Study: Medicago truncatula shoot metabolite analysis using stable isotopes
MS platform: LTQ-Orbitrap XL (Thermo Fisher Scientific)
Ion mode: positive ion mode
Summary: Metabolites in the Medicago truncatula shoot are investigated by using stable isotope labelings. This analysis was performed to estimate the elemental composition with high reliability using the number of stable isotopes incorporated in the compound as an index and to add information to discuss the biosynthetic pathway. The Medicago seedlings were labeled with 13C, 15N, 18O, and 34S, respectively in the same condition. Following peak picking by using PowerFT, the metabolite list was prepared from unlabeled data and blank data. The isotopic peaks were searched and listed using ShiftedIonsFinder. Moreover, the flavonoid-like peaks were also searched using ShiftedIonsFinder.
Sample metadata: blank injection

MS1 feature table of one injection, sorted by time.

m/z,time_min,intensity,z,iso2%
776.234,48.64,1.2e4,-,-
200.392,48.67,2.6e4,-,-
700.558,48.67,2.3e4,-,-
610.240,48.67,2.3e4,-,-
892.584,48.67,2.2e4,-,-
507.330,48.67,2.1e4,-,-
526.287,48.67,2.0e4,-,-
188.633,48.67,2.0e4,-,-
766.538,48.67,1.9e4,-,-
580.370,48.67,1.9e4,-,-
311.147,48.67,1.8e4,-,-
840.575,48.67,1.8e4,-,-
475.252,48.67,1.6e4,-,-
464.250,48.67,1.5e4,-,-
801.563,48.67,1.4e4,-,-
493.351,48.67,1.4e4,-,-
719.487,48.71,2.0e4,-,-
816.650,48.71,1.8e4,-,-
576.823,48.71,1.7e4,-,-
309.131,48.71,1.5e4,-,-
337.274,48.71,1.4e4,-,-
699.488,48.74,2.6e4,-,-
458.348,48.74,2.6e4,-,-
569.258,48.74,2.2e4,-,-
469.314,48.74,1.5e4,-,-
463.304,48.74,1.5e4,-,-
414.322,48.74,1.5e4,-,-
456.229,48.74,1.3e4,-,-
650.404,48.77,2.1e4,-,-
1061.820,48.77,2.1e4,-,-
409.220,48.77,1.9e4,-,-
704.460,48.77,1.8e4,-,-
367.209,48.77,1.7e4,-,-
685.342,48.77,1.5e4,-,-
656.532,48.81,3.4e4,-,-
299.258,48.81,2.4e4,-,-
335.220,48.81,1.6e4,-,-
579.527,48.81,1.5e4,-,-
1103.850,48.81,1.3e4,-,-
643.331,48.84,2.0e4,-,-
